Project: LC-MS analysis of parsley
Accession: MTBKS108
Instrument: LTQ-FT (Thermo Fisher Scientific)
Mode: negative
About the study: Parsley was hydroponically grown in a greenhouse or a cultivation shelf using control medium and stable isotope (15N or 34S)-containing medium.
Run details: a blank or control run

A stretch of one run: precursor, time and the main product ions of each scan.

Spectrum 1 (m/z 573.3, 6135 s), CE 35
519.5 = 100 / 555.7 = 3 / 529.3 = 2 / 557.6 = 1 / 537.6 = 1

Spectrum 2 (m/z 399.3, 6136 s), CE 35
381.3 = 100 / 343.2 = 79 / 325.3 = 62 / 337.5 = 59 / 345.2 = 54 / 327.3 = 42 / 355.4 = 38 / 363.0 = 25 / 353.5 = 18 / 357.3 = 17 / 354.7 = 16 / 339.0 = 15 / 371.4 = 13 / 361.5 = 9

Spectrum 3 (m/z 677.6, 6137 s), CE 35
613.1 = 100 / 615.9 = 33 / 659.8 = 29 / 593.1 = 18 / 632.8 = 10 / 641.6 = 10 / 648.8 = 9 / 658.7 = 8 / 537.8 = 6 / 661.3 = 5 / 600.0 = 5 / 530.1 = 5 / 581.2 = 5 / 663.1 = 4

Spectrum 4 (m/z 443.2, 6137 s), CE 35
407.5 = 100 / 387.3 = 58 / 353.4 = 54 / 425.3 = 37 / 277.3 = 23 / 348.7 = 22 / 424.5 = 19 / 378.9 = 18 / 399.2 = 17 / 389.4 = 16 / 355.2 = 15 / 257.4 = 13 / 381.4 = 13 / 335.3 = 12

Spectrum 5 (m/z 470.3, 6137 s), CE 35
426.3 = 100 / 451.5 = 31 / 452.4 = 30 / 453.4 = 9 / 409.7 = 4 / 395.5 = 4 / 449.5 = 4 / 455.3 = 4 / 407.7 = 4 / 433.3 = 4 / 323.2 = 2 / 456.4 = 2 / 284.3 = 1 / 374.4 = 1

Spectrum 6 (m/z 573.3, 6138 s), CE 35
519.6 = 100 / 555.5 = 3 / 515.4 = 1 / 529.1 = 1

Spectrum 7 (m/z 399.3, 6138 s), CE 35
343.4 = 100 / 325.4 = 95 / 381.3 = 69 / 337.1 = 59 / 327.2 = 40 / 345.1 = 34 / 363.0 = 30 / 341.4 = 23 / 355.0 = 22 / 357.1 = 16 / 371.2 = 12 / 383.2 = 11 / 329.4 = 11 / 271.4 = 10

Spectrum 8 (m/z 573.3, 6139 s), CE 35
519.4 = 100 / 555.2 = 4 / 477.6 = 1 / 530.1 = 1

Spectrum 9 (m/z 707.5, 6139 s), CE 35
299.3 = 100 / 653.5 = 52 / 689.7 = 27 / 651.6 = 14 / 676.0 = 12 / 688.8 = 10 / 661.0 = 8 / 671.5 = 8 / 645.6 = 8 / 277.3 = 7 / 297.5 = 7 / 407.4 = 7 / 661.6 = 6 / 690.7 = 5

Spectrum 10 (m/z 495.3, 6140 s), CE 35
431.1 = 100 / 477.4 = 31 / 479.4 = 11 / 478.5 = 11 / 451.6 = 6 / 433.6 = 6 / 459.4 = 6 / 451.0 = 4 / 437.4 = 4 / 407.3 = 3 / 495.3 = 3 / 493.5 = 2 / 243.0 = 2 / 457.1 = 2

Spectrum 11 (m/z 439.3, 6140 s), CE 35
423.5 = 100 / 397.4 = 91 / 347.3 = 52 / 405.5 = 47 / 351.4 = 38 / 379.7 = 35 / 394.8 = 32 / 381.4 = 31 / 387.6 = 18 / 396.7 = 16 / 175.0 = 16 / 309.3 = 15 / 385.1 = 14 / 259.0 = 14

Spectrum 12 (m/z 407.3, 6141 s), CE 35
389.3 = 100

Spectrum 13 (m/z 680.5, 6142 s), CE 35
662.0 = 100 / 662.8 = 33 / 599.4 = 30 / 645.5 = 27 / 617.6 = 24 / 636.7 = 22 / 605.8 = 21 / 642.2 = 20 / 608.6 = 20 / 372.5 = 18 / 548.6 = 16 / 633.8 = 16 / 626.3 = 14 / 371.5 = 14

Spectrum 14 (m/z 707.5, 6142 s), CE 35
299.3 = 100 / 653.5 = 66 / 689.0 = 27 / 671.5 = 23 / 689.9 = 21 / 661.4 = 15 / 663.4 = 9 / 668.5 = 7 / 279.2 = 6 / 297.2 = 5 / 430.3 = 5 / 669.5 = 5 / 635.1 = 5 / 391.5 = 4

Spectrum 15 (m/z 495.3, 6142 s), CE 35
431.1 = 100 / 477.2 = 28 / 479.3 = 10 / 478.4 = 7 / 433.5 = 7 / 480.2 = 6 / 457.3 = 4 / 240.8 = 3 / 450.9 = 2 / 432.8 = 2 / 437.5 = 1 / 495.0 = 1 / 379.8 = 1 / 459.2 = 1

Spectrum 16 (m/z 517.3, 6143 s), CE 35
463.4 = 100 / 473.4 = 10 / 499.6 = 9 / 501.5 = 7 / 445.6 = 5 / 502.6 = 4 / 474.4 = 4 / 481.0 = 3 / 489.7 = 3 / 482.8 = 3 / 401.6 = 3 / 263.2 = 2 / 475.4 = 2 / 484.7 = 2

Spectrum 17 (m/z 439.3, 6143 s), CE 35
423.5 = 100 / 397.4 = 77 / 387.3 = 37 / 396.7 = 23 / 422.3 = 22 / 381.5 = 21 / 347.3 = 18 / 379.5 = 15 / 405.4 = 12 / 356.9 = 10 / 395.3 = 9 / 286.4 = 9 / 339.3 = 9 / 361.3 = 9

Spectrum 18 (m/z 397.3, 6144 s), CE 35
325.4 = 100 / 343.4 = 92 / 353.3 = 34 / 335.5 = 15 / 379.4 = 14 / 351.5 = 12 / 334.7 = 8 / 312.9 = 7 / 293.3 = 7 / 369.3 = 7 / 345.1 = 6 / 269.3 = 5 / 327.4 = 4 / 282.3 = 4

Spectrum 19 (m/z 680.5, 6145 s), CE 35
636.8 = 100 / 661.8 = 65 / 633.2 = 63 / 633.9 = 50 / 662.7 = 45 / 593.6 = 41 / 599.6 = 38 / 620.1 = 33 / 600.6 = 28 / 666.3 = 27 / 591.2 = 23 / 431.4 = 22 / 617.3 = 22 / 380.2 = 21

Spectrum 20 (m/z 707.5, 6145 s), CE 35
299.3 = 100 / 653.5 = 78 / 689.6 = 21 / 690.8 = 14 / 645.1 = 9 / 688.4 = 9 / 623.0 = 8 / 407.3 = 7 / 649.1 = 6 / 605.6 = 6 / 670.7 = 6 / 450.4 = 5 / 391.8 = 4 / 377.5 = 4

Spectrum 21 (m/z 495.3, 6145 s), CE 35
431.1 = 100 / 477.3 = 22 / 451.4 = 13 / 433.6 = 8 / 478.5 = 8 / 479.3 = 8 / 495.4 = 4 / 432.8 = 4 / 459.2 = 3 / 476.6 = 3 / 458.3 = 2 / 480.6 = 2 / 304.2 = 2 / 453.5 = 2

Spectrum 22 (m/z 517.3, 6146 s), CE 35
463.4 = 100 / 475.3 = 11 / 499.3 = 11 / 473.6 = 9 / 501.6 = 9 / 502.4 = 5 / 471.7 = 4 / 473.0 = 3 / 461.5 = 3 / 277.2 = 2 / 447.1 = 2 / 263.9 = 1 / 255.1 = 1 / 497.0 = 1

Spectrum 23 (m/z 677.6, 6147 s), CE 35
643.6 = 100 / 661.6 = 62 / 271.1 = 47 / 660.8 = 43 / 617.0 = 32 / 433.5 = 29 / 619.3 = 29 / 605.7 = 27 / 641.3 = 27 / 662.4 = 23 / 598.5 = 22 / 635.7 = 18 / 599.5 = 16 / 597.5 = 15

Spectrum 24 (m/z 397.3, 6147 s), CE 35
325.4 = 100 / 343.4 = 70 / 379.2 = 23 / 335.5 = 17 / 353.3 = 16 / 354.1 = 10 / 351.5 = 6 / 369.4 = 4 / 377.3 = 3 / 361.4 = 3 / 381.3 = 3 / 355.3 = 3 / 125.2 = 3 / 327.3 = 3

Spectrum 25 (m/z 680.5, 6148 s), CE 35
661.8 = 100 / 662.6 = 93 / 619.6 = 46 / 644.6 = 46 / 635.1 = 41 / 617.9 = 31 / 605.9 = 28 / 618.6 = 26 / 519.2 = 25 / 569.6 = 25 / 616.7 = 25 / 621.0 = 25 / 272.2 = 25 / 508.5 = 23

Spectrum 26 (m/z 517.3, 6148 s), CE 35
463.4 = 100 / 475.5 = 9 / 499.5 = 8 / 473.5 = 5 / 501.5 = 4 / 481.3 = 4 / 460.3 = 3 / 459.6 = 3 / 471.5 = 3 / 265.2 = 2 / 500.4 = 2 / 454.6 = 2 / 314.4 = 2 / 513.4 = 1

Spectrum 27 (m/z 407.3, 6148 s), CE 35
389.3 = 100

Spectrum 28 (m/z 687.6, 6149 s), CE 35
641.7 = 100 / 687.7 = 2 / 670.9 = 1

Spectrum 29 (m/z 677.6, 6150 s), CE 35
661.6 = 100 / 660.6 = 45 / 633.5 = 41 / 606.0 = 25 / 635.9 = 22 / 621.6 = 18 / 634.9 = 18 / 625.1 = 16 / 648.8 = 15 / 643.2 = 15 / 427.5 = 10 / 641.6 = 10 / 587.6 = 9 / 440.4 = 8

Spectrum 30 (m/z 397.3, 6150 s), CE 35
325.4 = 100 / 343.4 = 69 / 379.3 = 35 / 353.3 = 16 / 335.4 = 16 / 377.2 = 8 / 351.5 = 7 / 327.3 = 6 / 355.2 = 4 / 339.3 = 3 / 317.3 = 3 / 361.2 = 2 / 312.3 = 2 / 356.2 = 2

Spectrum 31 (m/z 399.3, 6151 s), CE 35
325.3 = 100 / 343.4 = 77 / 355.3 = 61 / 381.3 = 53 / 380.6 = 41 / 327.3 = 34 / 345.2 = 26 / 337.2 = 26 / 363.2 = 19 / 339.2 = 17 / 341.3 = 15 / 313.4 = 15 / 360.9 = 14 / 330.4 = 11

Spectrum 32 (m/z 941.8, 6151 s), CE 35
924.0 = 100 / 906.0 = 46 / 702.0 = 35 / 275.2 = 28 / 924.7 = 24 / 895.9 = 22 / 810.2 = 21 / 898.1 = 17 / 539.1 = 17 / 920.9 = 16 / 841.6 = 16 / 857.1 = 13 / 703.8 = 10 / 837.9 = 10

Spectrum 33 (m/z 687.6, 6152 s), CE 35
641.7 = 100 / 669.5 = 2

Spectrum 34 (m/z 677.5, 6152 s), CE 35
660.9 = 100 / 617.7 = 95 / 633.4 = 43 / 643.6 = 41 / 605.8 = 40 / 623.6 = 38 / 589.6 = 36 / 661.8 = 35 / 616.7 = 29 / 663.1 = 28 / 609.5 = 27 / 594.3 = 21 / 625.4 = 16 / 621.7 = 15

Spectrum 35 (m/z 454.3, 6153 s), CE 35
408.4 = 100 / 407.5 = 26 / 435.6 = 6 / 200.9 = 1 / 436.5 = 1

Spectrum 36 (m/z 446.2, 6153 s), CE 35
431.5 = 100 / 390.5 = 84 / 427.7 = 77 / 410.4 = 71 / 429.7 = 68 / 419.3 = 51 / 408.4 = 48 / 407.5 = 43 / 401.4 = 42 / 382.2 = 38 / 429.1 = 37 / 417.6 = 36 / 399.1 = 36 / 299.4 = 33

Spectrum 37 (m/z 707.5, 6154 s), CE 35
654.5 = 100 / 689.7 = 100 / 299.3 = 66 / 665.6 = 63 / 300.5 = 43 / 651.8 = 22 / 670.3 = 18 / 664.4 = 18 / 669.5 = 18 / 690.5 = 18 / 455.3 = 17 / 671.9 = 15 / 276.9 = 13 / 612.7 = 12

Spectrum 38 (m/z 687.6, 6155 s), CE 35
641.8 = 100 / 687.7 = 2

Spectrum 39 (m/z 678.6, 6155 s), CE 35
659.7 = 100 / 615.8 = 94 / 632.2 = 41 / 616.8 = 38 / 660.7 = 34 / 652.9 = 20 / 311.3 = 19 / 642.7 = 18 / 340.2 = 17 / 591.7 = 15 / 614.1 = 14 / 640.5 = 12 / 407.5 = 12 / 598.4 = 11

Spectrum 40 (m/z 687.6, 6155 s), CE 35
642.8 = 100 / 641.7 = 39 / 670.8 = 2 / 331.2 = 1 / 503.7 = 1

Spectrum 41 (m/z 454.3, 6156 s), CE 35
408.4 = 100 / 407.4 = 36 / 436.3 = 3 / 435.6 = 3 / 391.5 = 2 / 392.5 = 1

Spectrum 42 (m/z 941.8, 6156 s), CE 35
924.5 = 100 / 741.6 = 71 / 942.1 = 67 / 905.8 = 67 / 879.7 = 46 / 864.5 = 46 / 873.9 = 45 / 753.5 = 42 / 441.4 = 41 / 837.2 = 40 / 797.8 = 32 / 669.7 = 29 / 858.3 = 29 / 895.4 = 25

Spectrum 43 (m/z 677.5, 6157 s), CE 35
659.8 = 100 / 615.7 = 66 / 616.7 = 53 / 632.9 = 45 / 660.8 = 30 / 597.6 = 28 / 642.3 = 20 / 633.8 = 20 / 632.0 = 20 / 519.4 = 17 / 507.7 = 17 / 400.6 = 15 / 339.3 = 14 / 565.8 = 14

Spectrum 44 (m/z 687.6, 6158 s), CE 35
642.8 = 100 / 641.8 = 22 / 644.7 = 2 / 687.3 = 1

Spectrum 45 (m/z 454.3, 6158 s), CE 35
408.3 = 100 / 407.3 = 39 / 435.3 = 5 / 436.2 = 4 / 200.9 = 1

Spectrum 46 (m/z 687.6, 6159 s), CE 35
643.7 = 100 / 642.8 = 13 / 642.1 = 8 / 671.6 = 3 / 581.3 = 3 / 653.8 = 2 / 644.4 = 2 / 608.7 = 2 / 625.3 = 1 / 645.4 = 1 / 516.2 = 1 / 559.4 = 1

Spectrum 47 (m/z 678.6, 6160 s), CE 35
659.8 = 100 / 615.7 = 71 / 616.8 = 37 / 660.6 = 26 / 632.8 = 19 / 634.2 = 17 / 598.8 = 14 / 368.4 = 12 / 597.6 = 10 / 624.7 = 9 / 571.1 = 8 / 591.6 = 8 / 573.8 = 7 / 663.5 = 6

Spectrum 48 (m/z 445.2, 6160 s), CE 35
381.1 = 100 / 407.4 = 54 / 409.5 = 36 / 401.6 = 27 / 413.3 = 27 / 389.5 = 26 / 408.5 = 26 / 335.4 = 16 / 387.2 = 12 / 355.6 = 10 / 426.7 = 9 / 390.3 = 9 / 353.4 = 9 / 357.6 = 7

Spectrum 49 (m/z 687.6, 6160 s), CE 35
642.7 = 100 / 641.7 = 63 / 687.6 = 3 / 670.8 = 2 / 493.4 = 1 / 656.8 = 1 / 603.2 = 1 / 657.7 = 1

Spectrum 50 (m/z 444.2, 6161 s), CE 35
407.3 = 100 / 387.3 = 42 / 400.3 = 27 / 408.3 = 27 / 389.4 = 25 / 399.4 = 14 / 425.2 = 14 / 415.3 = 13 / 416.4 = 11 / 386.2 = 10 / 353.6 = 9 / 272.3 = 9 / 335.2 = 9 / 236.1 = 7

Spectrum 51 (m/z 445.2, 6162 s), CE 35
381.0 = 100 / 408.5 = 35 / 413.4 = 29 / 401.3 = 28 / 407.4 = 25 / 409.5 = 22 / 427.3 = 15 / 400.5 = 12 / 426.6 = 8 / 383.3 = 7 / 390.5 = 7 / 389.4 = 7 / 388.6 = 6 / 334.3 = 6

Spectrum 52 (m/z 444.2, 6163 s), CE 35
387.5 = 100 / 425.3 = 65 / 407.5 = 58 / 388.5 = 55 / 353.4 = 48 / 400.2 = 47 / 408.3 = 46 / 439.4 = 38 / 427.4 = 34 / 384.4 = 30 / 429.2 = 27 / 437.5 = 25 / 389.7 = 24 / 193.1 = 23

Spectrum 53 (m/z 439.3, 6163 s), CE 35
421.5 = 100 / 377.4 = 70 / 395.4 = 69 / 393.2 = 54 / 367.2 = 52 / 401.2 = 35 / 383.6 = 29 / 411.7 = 26 / 409.8 = 25 / 349.3 = 22 / 403.4 = 21 / 371.5 = 21 / 159.4 = 20 / 399.4 = 19

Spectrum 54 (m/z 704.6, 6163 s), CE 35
685.7 = 100 / 686.7 = 95 / 449.4 = 85 / 688.7 = 60 / 687.7 = 56 / 450.4 = 33 / 689.7 = 26 / 448.4 = 18 / 650.7 = 14 / 668.6 = 13 / 658.5 = 11 / 661.0 = 11 / 451.7 = 10 / 676.7 = 8

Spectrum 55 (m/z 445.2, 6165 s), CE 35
381.1 = 100 / 408.3 = 62 / 407.4 = 54 / 409.5 = 47 / 401.5 = 25 / 388.5 = 20 / 412.8 = 18 / 400.4 = 17 / 427.5 = 14 / 354.3 = 13 / 413.5 = 11 / 426.5 = 11 / 383.2 = 10 / 430.6 = 9

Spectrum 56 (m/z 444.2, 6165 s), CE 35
407.4 = 100 / 408.4 = 98 / 387.4 = 89 / 399.6 = 66 / 400.7 = 50 / 425.5 = 43 / 389.4 = 35 / 382.3 = 34 / 426.4 = 29 / 381.6 = 21 / 206.0 = 18 / 433.0 = 17 / 429.5 = 16 / 401.5 = 15

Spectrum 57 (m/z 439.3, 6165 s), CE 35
421.4 = 100 / 409.7 = 28 / 395.4 = 21 / 420.4 = 17 / 393.5 = 15 / 380.5 = 13 / 403.2 = 13 / 359.5 = 11 / 401.5 = 10 / 381.5 = 9 / 333.8 = 9 / 341.4 = 9 / 223.3 = 9 / 377.5 = 9

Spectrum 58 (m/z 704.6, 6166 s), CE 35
686.7 = 100 / 687.7 = 76 / 685.6 = 73 / 688.7 = 52 / 449.5 = 51 / 650.6 = 23 / 450.5 = 14 / 448.3 = 13 / 660.9 = 11 / 689.9 = 6 / 643.0 = 5 / 598.8 = 5 / 672.9 = 5 / 684.6 = 4

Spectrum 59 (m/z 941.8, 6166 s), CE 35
853.8 = 100 / 941.9 = 96 / 837.8 = 79 / 924.7 = 73 / 905.4 = 52 / 911.9 = 49 / 923.3 = 39 / 896.7 = 33 / 657.4 = 33 / 897.7 = 30 / 423.4 = 28 / 529.3 = 27 / 400.5 = 25 / 872.5 = 22

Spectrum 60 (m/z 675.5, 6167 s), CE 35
615.8 = 100 / 593.0 = 44 / 641.7 = 38 / 631.7 = 31 / 658.9 = 29 / 659.8 = 28 / 613.0 = 27 / 539.2 = 16 / 601.7 = 16 / 450.3 = 14 / 439.4 = 14 / 519.5 = 14 / 538.5 = 13 / 575.6 = 13

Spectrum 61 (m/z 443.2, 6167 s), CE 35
407.4 = 100 / 387.4 = 65 / 399.4 = 37 / 424.6 = 36 / 425.4 = 35 / 353.3 = 23 / 398.3 = 12 / 335.4 = 10 / 404.7 = 10 / 384.8 = 9 / 437.3 = 9 / 389.3 = 8 / 382.8 = 7 / 285.2 = 7

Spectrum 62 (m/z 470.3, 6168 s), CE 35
451.4 = 100 / 426.4 = 61 / 452.4 = 36 / 453.3 = 11 / 407.5 = 9 / 395.3 = 9 / 449.3 = 4 / 425.7 = 4 / 409.3 = 4 / 396.4 = 3 / 433.7 = 3 / 379.0 = 3 / 450.3 = 3 / 314.4 = 3

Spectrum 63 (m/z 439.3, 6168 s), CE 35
421.5 = 100 / 403.1 = 55 / 420.3 = 38 / 395.4 = 36 / 354.4 = 33 / 315.3 = 33 / 384.8 = 18 / 394.2 = 17 / 409.5 = 16 / 367.4 = 16 / 412.2 = 15 / 293.8 = 13 / 403.8 = 13 / 251.0 = 13

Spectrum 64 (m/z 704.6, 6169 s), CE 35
685.8 = 100 / 686.7 = 92 / 449.3 = 87 / 687.7 = 86 / 688.7 = 26 / 650.3 = 21 / 685.0 = 19 / 668.5 = 14 / 450.3 = 12 / 658.3 = 11 / 669.4 = 10 / 689.6 = 8 / 660.4 = 7 / 647.6 = 7

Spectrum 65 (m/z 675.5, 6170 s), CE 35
659.6 = 100 / 615.6 = 51 / 593.1 = 42 / 619.4 = 29 / 641.3 = 23 / 613.1 = 23 / 633.9 = 22 / 427.6 = 21 / 609.0 = 21 / 632.9 = 10 / 494.4 = 9 / 597.5 = 8 / 467.3 = 8 / 443.8 = 8

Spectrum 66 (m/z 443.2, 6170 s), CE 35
407.4 = 100 / 387.4 = 41 / 425.4 = 18 / 424.5 = 14 / 353.3 = 14 / 396.3 = 12 / 398.5 = 8 / 335.4 = 6 / 343.4 = 6 / 389.0 = 6 / 235.3 = 5 / 370.3 = 5 / 273.2 = 5 / 437.3 = 5

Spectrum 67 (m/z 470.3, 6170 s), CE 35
451.4 = 100 / 426.3 = 67 / 452.3 = 63 / 453.4 = 14 / 407.6 = 5 / 434.5 = 5 / 395.8 = 4 / 425.1 = 3 / 427.1 = 3 / 339.4 = 3 / 441.5 = 3 / 338.4 = 3 / 269.6 = 3 / 242.3 = 3

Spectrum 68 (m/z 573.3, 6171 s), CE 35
519.5 = 100 / 555.6 = 2 / 520.1 = 1 / 529.1 = 1 / 554.8 = 1

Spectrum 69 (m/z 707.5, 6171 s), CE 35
654.6 = 100 / 299.4 = 64 / 300.3 = 44 / 689.8 = 42 / 691.0 = 33 / 647.7 = 24 / 647.0 = 24 / 686.0 = 17 / 672.5 = 15 / 645.7 = 15 / 426.6 = 14 / 565.7 = 11 / 661.7 = 11 / 673.8 = 10

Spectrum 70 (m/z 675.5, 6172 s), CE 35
659.6 = 100 / 613.1 = 69 / 615.7 = 51 / 269.4 = 15 / 623.3 = 15 / 577.6 = 8 / 614.7 = 7 / 632.8 = 7 / 521.6 = 7 / 335.4 = 6 / 638.0 = 5 / 503.6 = 5 / 445.4 = 5 / 603.9 = 4

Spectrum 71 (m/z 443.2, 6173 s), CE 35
407.3 = 100 / 387.4 = 53 / 425.2 = 37 / 399.2 = 27 / 389.3 = 25 / 424.5 = 16 / 398.3 = 13 / 371.2 = 11 / 313.2 = 9 / 295.2 = 8 / 355.4 = 7 / 187.9 = 5 / 353.3 = 5 / 261.2 = 5

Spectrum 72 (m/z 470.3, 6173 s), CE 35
451.4 = 100 / 452.4 = 73 / 426.4 = 70 / 425.7 = 20 / 453.5 = 15 / 408.4 = 9 / 407.5 = 9 / 395.4 = 6 / 389.6 = 5 / 441.5 = 5 / 411.3 = 5 / 297.5 = 5 / 423.5 = 5 / 409.5 = 4

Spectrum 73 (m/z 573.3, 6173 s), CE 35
519.5 = 100 / 529.2 = 2 / 555.6 = 2

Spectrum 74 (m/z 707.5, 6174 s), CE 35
654.5 = 100 / 300.4 = 81 / 689.8 = 56 / 299.4 = 52 / 672.3 = 50 / 691.3 = 37 / 664.3 = 36 / 651.1 = 31 / 688.6 = 20 / 455.2 = 17 / 606.0 = 16 / 692.0 = 12 / 648.1 = 12 / 665.6 = 11

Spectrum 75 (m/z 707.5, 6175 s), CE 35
299.3 = 100 / 653.5 = 71 / 689.6 = 14 / 688.7 = 12 / 505.4 = 9 / 663.6 = 9 / 635.8 = 7 / 647.7 = 5 / 534.2 = 5 / 644.8 = 5 / 297.2 = 5 / 635.1 = 4 / 671.9 = 4 / 633.8 = 3

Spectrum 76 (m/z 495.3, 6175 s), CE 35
431.1 = 100 / 477.5 = 36 / 479.0 = 12 / 451.3 = 8 / 480.0 = 8 / 433.6 = 7 / 450.5 = 7 / 459.5 = 4 / 476.4 = 3 / 437.6 = 3 / 461.7 = 2 / 409.3 = 2 / 365.2 = 2 / 240.9 = 2

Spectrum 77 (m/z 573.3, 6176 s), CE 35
519.5 = 100 / 554.7 = 1 / 555.5 = 1 / 537.5 = 1

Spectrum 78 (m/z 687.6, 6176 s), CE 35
643.8 = 100 / 643.0 = 20 / 653.3 = 6 / 671.8 = 3 / 374.8 = 2 / 629.8 = 2 / 585.5 = 2 / 641.9 = 1 / 605.8 = 1 / 656.7 = 1 / 583.2 = 1 / 647.3 = 1

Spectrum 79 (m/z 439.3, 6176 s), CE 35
397.3 = 100 / 379.5 = 70 / 405.4 = 51 / 423.5 = 50 / 381.6 = 50 / 387.4 = 40 / 396.3 = 39 / 395.3 = 37 / 353.3 = 33 / 347.5 = 28 / 367.5 = 25 / 351.3 = 25 / 383.5 = 25 / 297.2 = 18

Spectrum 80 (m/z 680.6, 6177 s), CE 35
661.8 = 100 / 634.3 = 86 / 636.7 = 61 / 680.4 = 55 / 368.7 = 42 / 608.4 = 37 / 624.8 = 33 / 599.7 = 32 / 385.6 = 31 / 622.0 = 27 / 383.5 = 27 / 546.8 = 26 / 501.4 = 25 / 287.5 = 25

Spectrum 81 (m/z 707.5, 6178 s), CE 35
653.4 = 100 / 299.3 = 91 / 689.7 = 34 / 688.7 = 24 / 671.4 = 18 / 668.8 = 13 / 690.6 = 12 / 452.3 = 12 / 645.0 = 9 / 647.7 = 9 / 663.8 = 8 / 634.6 = 6 / 649.3 = 6 / 617.7 = 5

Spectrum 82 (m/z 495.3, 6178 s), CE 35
431.1 = 100 / 477.5 = 29 / 478.4 = 13 / 479.4 = 7 / 451.7 = 7 / 433.5 = 7 / 450.7 = 6 / 459.3 = 4 / 437.4 = 4 / 480.3 = 3 / 475.5 = 3 / 457.3 = 3 / 495.4 = 3 / 407.5 = 2

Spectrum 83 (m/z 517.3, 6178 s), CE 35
463.5 = 100 / 499.6 = 28 / 473.6 = 14 / 501.5 = 11 / 475.6 = 10 / 500.6 = 6 / 498.7 = 5 / 474.5 = 4 / 281.5 = 4 / 511.4 = 4 / 502.6 = 4 / 447.3 = 3 / 205.2 = 3 / 517.3 = 3

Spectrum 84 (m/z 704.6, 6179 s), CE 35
687.7 = 100 / 688.8 = 99 / 686.7 = 91 / 704.5 = 51 / 643.9 = 33 / 449.5 = 27 / 669.6 = 27 / 689.7 = 27 / 651.8 = 26 / 667.7 = 19 / 661.9 = 19 / 649.7 = 17 / 253.5 = 17 / 451.5 = 14

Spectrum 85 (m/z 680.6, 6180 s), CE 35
662.6 = 100 / 661.7 = 89 / 652.9 = 49 / 388.4 = 49 / 617.3 = 47 / 605.8 = 44 / 520.6 = 40 / 438.4 = 38 / 315.2 = 33 / 644.6 = 33 / 231.2 = 28 / 481.4 = 27 / 409.2 = 24 / 620.5 = 24

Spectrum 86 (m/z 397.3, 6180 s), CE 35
325.3 = 100 / 343.5 = 51 / 353.4 = 22 / 379.3 = 19 / 335.6 = 12 / 361.0 = 9 / 351.4 = 8 / 382.6 = 8 / 149.0 = 6 / 339.3 = 6 / 311.1 = 4 / 385.1 = 4 / 227.0 = 3 / 301.4 = 3

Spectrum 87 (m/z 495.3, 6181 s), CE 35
431.1 = 100 / 477.5 = 18 / 476.8 = 12 / 450.8 = 11 / 478.5 = 9 / 479.4 = 7 / 459.5 = 5 / 451.6 = 4 / 480.3 = 4 / 449.3 = 3 / 437.5 = 2 / 353.3 = 2 / 457.5 = 2 / 495.4 = 2

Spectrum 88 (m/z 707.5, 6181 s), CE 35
653.7 = 100 / 299.3 = 53 / 689.7 = 46 / 647.7 = 30 / 688.8 = 30 / 661.1 = 21 / 671.5 = 15 / 667.5 = 13 / 651.6 = 12 / 635.8 = 12 / 663.7 = 11 / 579.7 = 11 / 653.0 = 10 / 632.0 = 10

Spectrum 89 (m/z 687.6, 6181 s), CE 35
643.8 = 100 / 642.9 = 39 / 580.9 = 3 / 671.4 = 3 / 653.3 = 2 / 645.9 = 2 / 621.4 = 2 / 641.7 = 1 / 568.1 = 1 / 347.2 = 1 / 341.6 = 1 / 635.7 = 1 / 625.5 = 1 / 672.3 = 1

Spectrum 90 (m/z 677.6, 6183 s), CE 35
661.6 = 100 / 660.7 = 74 / 605.9 = 50 / 635.7 = 48 / 598.5 = 44 / 633.5 = 34 / 643.0 = 33 / 625.6 = 31 / 635.0 = 30 / 616.7 = 29 / 651.8 = 26 / 645.9 = 26 / 563.8 = 25 / 619.7 = 21

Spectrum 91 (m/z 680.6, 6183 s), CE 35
661.6 = 100 / 662.8 = 64 / 503.3 = 59 / 618.0 = 55 / 606.7 = 53 / 647.6 = 48 / 605.9 = 47 / 634.5 = 39 / 618.7 = 37 / 664.4 = 34 / 636.2 = 33 / 592.9 = 28 / 577.4 = 28 / 491.5 = 26
